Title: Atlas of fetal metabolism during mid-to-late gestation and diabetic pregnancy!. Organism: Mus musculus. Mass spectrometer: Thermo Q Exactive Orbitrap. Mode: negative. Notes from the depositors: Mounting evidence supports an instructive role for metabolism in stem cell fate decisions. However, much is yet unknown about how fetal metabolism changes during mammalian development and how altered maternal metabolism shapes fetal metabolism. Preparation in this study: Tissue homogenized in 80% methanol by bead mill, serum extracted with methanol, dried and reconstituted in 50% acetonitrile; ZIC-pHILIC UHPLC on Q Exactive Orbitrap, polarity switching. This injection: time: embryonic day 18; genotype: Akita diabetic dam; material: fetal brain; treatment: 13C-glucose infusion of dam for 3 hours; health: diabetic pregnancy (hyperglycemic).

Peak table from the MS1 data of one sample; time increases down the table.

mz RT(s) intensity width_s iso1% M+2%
182.8959 29 8.3e4 20 - -
167.0525 39 2.0e4 27 - -
166.0645 39 1.5e4 27 - -
166.0751 43 3.2e4 47 - -
166.1108 53 3.2e4 24 - -
182.9301 63 4.6e4 61 - -
166.1093 63 3.7e4 77 - -
166.0764 63 3.4e4 50 - -
166.0315 63 2.5e4 27 - -
166.0605 63 2.3e4 61 - -
343.0627 67 1.8e4 54 - -
154.9459 74 2.0e4 64 - -
232.9238 74 1.9e4 47 - -
184.9321 80 4.0e4 56 - -
865.5007 83 1.2e5 15 - -
878.4952 83 5.8e4 12 - -
819.5172 83 3.5e4 15 - -
882.5269 86 2.0e5 18 - -
810.5279 86 1.5e5 18 56 -
182.8963 86 1.2e5 21 - -
857.5172 86 1.1e5 15 72 -
832.5113 86 1.1e5 12 46 -
806.4961 86 7.9e4 15 - -
774.5425 86 7.7e4 21 - -
564.3428 86 6.9e4 18 - -
838.5605 86 6.4e4 18 - -
367.3573 86 6.0e4 21 - -
681.2945 86 4.7e4 15 - -
184.8917 86 4.1e4 21 - -
776.5470 86 4.1e4 12 - -
184.9872 86 4.0e4 73 - -
470.2557 89 1.9e5 18 27 -
864.5376 89 1.7e5 25 58 -
892.5692 89 1.5e5 21 57 -
894.5833 89 1.1e5 27 56 -
121.3211 89 1.1e5 21 - -
311.2949 89 1.1e5 21 - -
283.3133 89 1.1e5 25 - -
283.1353 89 1.0e5 12 - -
722.5116 89 1.0e5 21 43 -
469.2485 89 9.5e4 21 - -
772.5266 89 7.8e4 21 71 -
716.5215 89 7.8e4 27 - -
838.5229 89 7.4e4 21 - -
88.1726 89 7.1e4 12 - -
637.3052 89 5.9e4 25 54 -
90.9517 89 5.8e4 15 - -
428.2066 89 5.0e4 15 - -
84.9466 89 4.7e4 24 - -
880.5098 89 4.6e4 12 - -
808.5109 89 4.5e4 25 - -
395.3887 89 4.1e4 25 - -
890.5541 89 3.7e4 21 - -
136.8214 89 3.7e4 12 - -
361.1412 89 3.7e4 12 - -
485.5645 92 2.1e5 25 37 -
357.3002 92 2.1e5 27 - -
280.3197 92 2.0e5 27 - -
88.0613 92 1.7e5 27 - -
431.1380 92 1.6e5 21 - -
255.2808 92 1.6e5 21 - -
305.2478 92 1.6e5 25 - -
485.0077 92 1.5e5 15 - -
814.5213 92 1.5e5 25 56 -
485.4086 92 1.5e5 15 - -
265.1474 92 1.5e5 18 - -
298.2379 92 1.5e5 21 - -
255.2463 92 1.4e5 15 - -
267.0918 92 1.3e5 18 - -
368.2617 92 1.3e5 25 - -
91.1759 92 9.7e4 18 - -
547.1393 92 9.0e4 21 - -
342.2468 92 8.9e4 27 - -
359.1443 92 8.3e4 18 - -
329.2482 92 8.2e4 21 - -
310.3110 92 8.1e4 24 - -
509.2871 92 7.8e4 25 - -
336.3267 92 6.1e4 18 - -
269.0893 92 6.1e4 15 - -
401.2898 92 6.0e4 21 - -
384.3113 92 5.9e4 27 - -
335.1517 92 5.7e4 15 - -
341.1778 92 5.5e4 18 - -
362.2363 92 5.5e4 18 - -
485.3497 92 5.5e4 12 - -
91.2874 92 5.4e4 21 - -
280.3310 92 5.2e4 27 - -
87.8373 92 5.2e4 21 - -
345.1287 92 4.8e4 12 - -
295.1232 92 4.8e4 21 - -
341.2693 92 4.7e4 27 - -
88.0598 92 4.7e4 27 - -
255.2907 92 4.5e4 24 - -
91.0634 92 3.9e4 18 - -
427.3209 92 3.8e4 25 - -
93.6186 92 3.7e4 15 - -
183.0099 92 3.7e4 21 - -
801.5725 92 3.6e4 18 - -
339.3256 92 3.4e4 15 - -
182.9463 92 2.6e4 31 - -
738.4892 95 2.0e5 24 34 -
269.2482 95 1.9e5 18 22 -
269.2117 95 1.7e5 25 - -
279.2326 95 1.7e5 24 - -
213.1849 95 1.7e5 18 - -
271.2274 95 1.5e5 18 - -
239.0590 95 1.5e5 30 - -
186.1123 95 1.4e5 36 - -
331.2636 95 1.3e5 25 - -
329.2689 95 1.1e5 21 - -
555.2711 95 1.1e5 27 - -
283.3893 95 1.0e5 27 - -
299.2586 95 1.0e5 18 - -
326.2692 95 9.1e4 24 - -
291.1239 95 8.3e4 30 - -
763.5587 95 7.8e4 33 - -
340.2485 95 6.7e4 24 - -
280.2891 95 5.6e4 24 - -
313.0780 95 5.6e4 21 - -
311.2227 95 5.6e4 21 - -
568.2669 95 5.5e4 21 - -
251.2007 95 5.2e4 13 - -
391.2476 95 5.2e4 30 - -
433.1543 95 5.1e4 18 - -
421.2254 95 4.8e4 18 - -
269.1312 95 4.5e4 13 - -
343.1574 95 3.7e4 15 - -
182.9965 95 3.5e4 79 - -
400.3056 95 3.2e4 15 - -
297.2790 95 2.9e4 15 - -
278.3719 95 2.7e4 21 - -
185.1536 98 1.7e5 16 - -
296.2587 98 1.6e5 27 27 -
182.9881 98 1.2e5 47 - -
412.1883 98 1.2e5 21 - -
70.0660 98 1.0e5 24 - -
265.1074 98 1.0e5 21 - -
599.3189 98 9.7e4 28 - -
285.2217 98 8.1e4 27 - -
270.2072 98 7.6e4 18 - -
294.2430 98 7.3e4 21 - -
227.2470 98 7.2e4 21 - -
276.2327 98 6.8e4 21 - -
99.0801 98 6.6e4 13 - -
341.2799 98 6.4e4 27 - -
255.2859 98 6.4e4 13 - -
244.1369 98 5.8e4 16 - -
528.3082 98 5.7e4 18 - -
255.1754 98 5.0e4 18 - -
760.4873 98 5.0e4 18 - -
327.1629 98 4.8e4 15 - -
804.5750 98 4.8e4 21 - -
483.2736 98 3.8e4 18 - -
806.5892 98 3.7e4 24 - -
403.1881 98 3.5e4 18 - -
778.5227 98 3.3e4 21 - -
70.8159 98 3.3e4 18 - -
241.1805 98 3.1e4 24 - -
717.5260 98 3.0e4 18 - -
227.1115 102 2.0e5 18 - -
500.2767 102 1.8e5 18 24 -
255.1261 102 1.8e5 16 - -
226.2167 102 1.7e5 21 - -
269.1390 102 1.3e5 21 - -
182.8986 102 1.2e5 27 - -
619.2872 102 1.2e5 21 - -
308.2227 102 1.2e5 21 - -
253.1441 102 9.9e4 24 - -
211.1329 102 9.6e4 18 - -
524.2976 102 7.8e4 21 - -
248.0794 102 7.7e4 18 - -
250.0749 102 7.6e4 12 - -
604.3243 102 6.6e4 21 - -
281.1435 102 6.5e4 24 - -
462.2986 102 5.4e4 25 - -
421.1545 102 4.6e4 16 - -
184.8928 102 4.5e4 149 - -
90.9520 102 4.3e4 21 - -
306.2064 102 2.8e4 12 - -
165.0396 105 2.1e5 18 - -
478.2925 105 1.6e5 28 30 -
436.2820 105 1.4e5 25 - -
155.1064 105 1.0e5 18 - -
326.2329 105 8.8e4 15 - -
464.3136 105 7.1e4 24 - -
198.1853 105 5.6e4 18 - -
213.1487 105 5.6e4 12 - -
401.1594 105 5.6e4 18 - -
313.2377 105 3.2e4 12 - -
849.6027 105 3.1e4 46 - -
328.2486 108 2.2e5 18 - -
554.3079 108 2.0e5 21 26 -
280.1355 108 1.5e5 24 26 -
270.1163 108 7.7e4 15 - -
580.3239 108 6.5e4 21 - -
199.1333 108 4.5e4 24 - -
450.2618 108 4.3e4 18 - -
184.1331 108 3.8e4 12 - -
460.3270 108 3.3e4 15 - -
227.1281 108 2.9e4 21 - -
800.5600 108 2.8e4 15 - -
349.2378 108 2.7e4 12 - -
163.0751 110 2.3e5 12 - -
148.9511 110 1.7e5 18 - -
528.2924 110 1.6e5 18 - -
467.1592 110 1.3e5 12 - -
183.0281 110 1.3e5 37 - -
409.2350 110 1.2e5 21 - -
170.1174 110 1.1e5 33 - -
185.1171 110 6.3e4 24 - -
435.2504 110 4.3e4 25 - -
99.0437 110 3.3e4 21 - -
182.9739 110 3.1e4 294 - -
307.1656 110 2.3e4 57 - -
232.0682 113 1.4e5 9 - -
182.9913 113 1.1e5 28 - -
345.2062 113 1.1e5 18 - -
242.1754 113 1.0e5 12 - -
115.0021 113 7.8e4 12 - -
465.1435 113 7.7e4 18 - -
156.0264 113 7.0e4 12 - -
200.0918 113 4.3e4 18 - -
145.1220 113 4.2e4 12 - -
257.1388 113 3.8e4 34 - -
184.9890 113 3.8e4 28 - -
514.2830 116 2.1e5 15 - -
917.4761 116 2.0e5 18 92 -
227.1758 116 1.8e5 12 - -
222.0431 116 9.9e4 9 - -
173.1171 116 8.5e4 15 - -
213.1597 116 7.8e4 9 - -
246.0797 116 7.4e4 18 - -
145.0856 116 6.8e4 12 - -
141.0907 116 6.6e4 21 - -
916.4692 116 6.5e4 18 89 -
903.4612 116 6.1e4 18 128 -
377.2682 116 5.5e4 25 - -
361.2013 116 5.4e4 18 - -
227.0917 116 4.6e4 28 - -
201.1121 116 4.4e4 41 - -
164.9768 116 4.3e4 12 - -
187.1327 116 4.0e4 18 - -
197.0808 116 2.7e4 19 - -
172.1330 120 1.7e5 9 - -
189.1120 120 1.4e5 12 - -
157.0856 120 1.1e5 12 - -
171.1014 120 1.1e5 21 - -
159.0650 120 1.1e5 22 - -
229.1548 120 8.9e4 9 - -
183.1014 120 8.8e4 12 - -
163.0153 120 8.4e4 9 - -
159.1014 120 7.2e4 18 - -
218.0482 120 6.7e4 12 - -
233.1021 120 5.3e4 13 - -
185.0267 120 5.1e4 106 - -
185.0806 120 4.9e4 44 - -
169.0859 120 4.9e4 21 - -
175.0963 120 4.8e4 9 - -
241.1438 120 4.7e4 21 - -
365.2325 120 4.5e4 13 - -
155.0700 120 4.3e4 24 - -
127.0750 120 3.4e4 37 - -
213.0766 120 3.4e4 44 - -
347.2222 120 3.4e4 15 - -
113.0594 120 3.1e4 41 - -
363.2171 120 2.3e4 28 - -
203.0916 120 2.1e4 45 - -
199.0060 122 2.2e5 22 - -
254.6972 122 1.7e5 9 - -
248.0955 122 9.5e4 16 - -
173.0807 122 5.8e4 32 - -
200.1281 122 4.8e4 24 - -
227.1391 122 4.3e4 16 - -
299.1128 122 4.2e4 19 - -
215.0915 122 4.1e4 51 - -
222.0254 122 3.6e4 12 - -
170.0810 122 3.5e4 60 - -
184.0969 122 3.1e4 16 - -
215.1392 122 2.8e4 22 - -
165.0545 126 1.7e5 29 12 -
185.1283 126 1.0e5 22 - -
201.0757 126 3.6e4 101 - -
310.1291 126 3.2e4 43 - -
243.0866 126 2.4e4 67 - -
215.0551 126 2.4e4 67 - -
137.0231 126 1.6e4 58 - -
876.5198 126 1.5e4 32 - -
172.9901 129 1.1e5 16 - -
145.0492 129 7.4e4 61 - -
191.1017 129 5.9e4 32 - -
118.0495 129 4.7e4 71 - -
113.0229 129 4.4e4 61 - -
102.0627 129 3.1e4 64 - -
166.0456 129 2.3e4 39 - -
164.0340 129 1.7e4 65 - -
192.1020 129 1.4e4 65 - -
179.0103 132 1.7e5 23 - -
91.0206 132 1.2e5 32 - -
242.0064 132 5.3e4 19 - -
249.0873 132 3.8e4 42 - -
665.2999 132 3.8e4 16 - -
206.0213 132 2.9e4 23 - -
208.0274 132 1.8e4 22 - -
151.0387 132 1.8e4 68 - -
569.2636 132 1.3e4 13 - -
74.0233 132 1.2e4 84 - -
126.0005 135 6.2e4 39 - -
206.1385 135 2.2e4 32 - -
234.0797 135 1.6e4 32 - -
134.9597 135 1.2e4 100 - -
271.0936 135 1.2e4 26 - -
178.0498 139 1.6e5 42 - -
158.0809 142 8.3e4 52 - -
296.0815 142 7.9e4 32 - -
194.9048 142 5.5e4 20 - -
121.0226 142 4.9e4 26 - -
139.0056 142 3.5e4 109 - -
184.9510 142 2.4e4 36 - -
161.0807 142 1.5e4 42 - -
342.1663 142 1.3e4 39 - -
209.0446 142 1.2e4 36 - -
128.0703 142 1.2e4 45 - -
120.9924 145 1.1e5 29 - -
121.0413 145 9.7e4 42 - -
121.0643 145 9.7e4 39 - -
182.8989 145 9.3e4 48 - -
149.0263 145 5.2e4 36 - -
188.0339 145 4.1e4 42 - -
184.8948 145 3.1e4 42 - -
271.0754 145 1.8e4 42 - -
200.0378 145 1.6e4 33 - -
183.0297 149 1.2e5 20 - -
184.9668 149 5.4e4 110 - -
411.1876 149 4.2e4 29 - -
182.9300 149 3.4e4 42 - -
166.1096 149 3.4e4 276 - -
727.3719 149 2.4e4 20 - -
252.0366 149 1.9e4 33 - -
188.9852 152 1.1e5 16 - -
121.0244 152 8.4e4 23 - -
304.0779 152 7.9e4 36 - -
277.0590 152 5.2e4 29 - -
275.1031 152 3.2e4 42 - -
127.0499 152 3.1e4 42 - -
121.0466 152 3.0e4 32 - -
121.0187 152 2.3e4 16 - -
479.2130 152 1.8e4 26 - -
279.0560 152 1.8e4 26 - -
121.0211 152 1.7e4 29 - -
285.0722 152 1.6e4 26 - -
432.1433 152 1.4e4 20 - -
121.0390 155 1.2e5 19 - -
121.0133 155 9.5e4 39 - -
257.0772 155 3.9e4 29 - -
130.9298 155 2.5e4 166 - -
77.0380 155 2.5e4 32 - -
236.1728 155 1.4e4 90 - -
452.1698 155 1.1e4 23 - -
121.0427 158 5.2e4 42 - -
174.0218 158 3.7e4 42 - -
231.1342 158 2.9e4 58 - -
137.9853 158 1.8e4 97 - -
168.0570 158 1.7e4 116 - -
708.3465 158 1.7e4 23 93 -
114.9349 158 1.7e4 90 - -
126.0546 158 1.6e4 119 - -
263.0643 158 1.6e4 26 - -
132.9280 158 1.3e4 39 - -
226.9531 158 1.2e4 78 - -
106.9423 158 1.2e4 32 - -
237.0906 161 1.2e5 61 - -
146.0268 161 1.0e5 39 - -
122.9661 161 7.1e4 116 - -
290.0286 161 3.6e4 84 - -
140.9768 161 2.8e4 103 - -
215.0463 161 2.6e4 97 - -
121.0083 161 2.5e4 32 - -
312.0104 161 2.5e4 68 - -
228.9309 161 1.9e4 68 - -
266.0100 161 1.8e4 103 - -
206.9488 161 1.5e4 81 - -
253.0798 161 1.3e4 52 - -
316.0440 161 1.2e4 62 - -
151.0499 165 1.7e5 29 8 -
206.0457 165 1.3e5 103 - -
250.0360 165 1.3e5 103 - -
242.9821 165 8.0e4 35 - -
210.0067 165 7.4e4 29 - -
188.9382 165 4.7e4 81 - -
377.1413 165 4.7e4 94 - -
272.0181 165 3.2e4 71 - -
248.0787 165 3.0e4 32 - -
204.9123 165 2.7e4 78 - -
105.9345 165 2.4e4 119 - -
421.1674 165 1.9e4 97 - -
320.8946 165 1.7e4 48 - -
160.9481 165 1.7e4 100 - -
209.0894 165 1.6e4 68 - -
127.0135 165 1.6e4 103 - -
178.0335 165 1.2e4 32 - -
